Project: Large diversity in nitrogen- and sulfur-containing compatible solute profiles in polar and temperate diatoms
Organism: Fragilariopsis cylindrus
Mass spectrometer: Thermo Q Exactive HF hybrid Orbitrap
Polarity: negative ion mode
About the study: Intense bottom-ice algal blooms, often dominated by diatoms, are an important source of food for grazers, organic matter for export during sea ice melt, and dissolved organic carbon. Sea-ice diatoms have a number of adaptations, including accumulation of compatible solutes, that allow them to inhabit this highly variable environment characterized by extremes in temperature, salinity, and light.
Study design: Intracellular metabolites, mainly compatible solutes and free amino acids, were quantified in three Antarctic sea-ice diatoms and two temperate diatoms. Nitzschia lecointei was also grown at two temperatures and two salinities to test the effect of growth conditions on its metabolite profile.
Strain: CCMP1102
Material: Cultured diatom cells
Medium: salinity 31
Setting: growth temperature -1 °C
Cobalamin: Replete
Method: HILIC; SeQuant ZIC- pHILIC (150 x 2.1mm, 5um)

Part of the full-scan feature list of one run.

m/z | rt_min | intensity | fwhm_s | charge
136.051 | 11.17 | 5.0e5 | 17 | -
123.055 | 11.17 | 4.5e5 | 9 | -
92.024 | 11.17 | 4.4e5 | 9 | -
110.035 | 11.17 | 3.7e5 | 10 | -
133.051 | 11.17 | 3.7e5 | 9 | -
337.906 | 11.17 | 3.5e5 | 29 | -
159.067 | 11.17 | 3.5e5 | 15 | -
175.062 | 11.17 | 3.2e5 | 5 | -
65.997 | 11.17 | 2.9e5 | 7 | -
121.040 | 11.17 | 2.4e5 | 6 | -
99.008 | 11.17 | 2.3e5 | 28 | -
93.008 | 11.17 | 2.2e5 | 16 | -
89.013 | 11.17 | 2.0e5 | 6 | -
108.019 | 11.17 | 1.9e5 | 11 | -
138.066 | 11.17 | 1.8e5 | 8 | -
198.078 | 11.17 | 1.8e5 | 14 | -
144.056 | 11.17 | 1.8e5 | 8 | -
189.077 | 11.17 | 1.7e5 | 27 | -
96.008 | 11.17 | 1.7e5 | 6 | -
96.056 | 11.17 | 1.6e5 | 6 | -
177.078 | 11.17 | 1.4e5 | 8 | -
145.013 | 11.17 | 1.4e5 | 14 | -
101.060 | 11.17 | 1.3e5 | 8 | -
75.993 | 11.17 | 1.3e5 | 11 | -
107.037 | 11.17 | 1.0e5 | 7 | -
100.039 | 11.19 | 8.4e4 | 8 | -
147.067 | 11.20 | 2.6e5 | 14 | -
209.030 | 11.20 | 2.4e5 | 24 | -
120.056 | 11.22 | 5.0e5 | 11 | -
121.051 | 11.22 | 4.9e5 | 13 | -
122.035 | 11.22 | 3.0e5 | 4 | -
210.007 | 11.22 | 2.7e5 | 10 | -
187.062 | 11.22 | 1.2e5 | 7 | -
149.046 | 11.22 | 1.2e5 | 7 | -
161.056 | 11.22 | 1.1e5 | 6 | -
208.934 | 11.22 | 1.0e5 | 5 | -
165.074 | 11.26 | 1.6e5 | 16 | -
78.918 | 11.26 | 1.2e5 | 8 | -
76.990 | 11.26 | 9.6e4 | 8 | -
87.044 | 11.28 | 1.1e5 | 16 | -
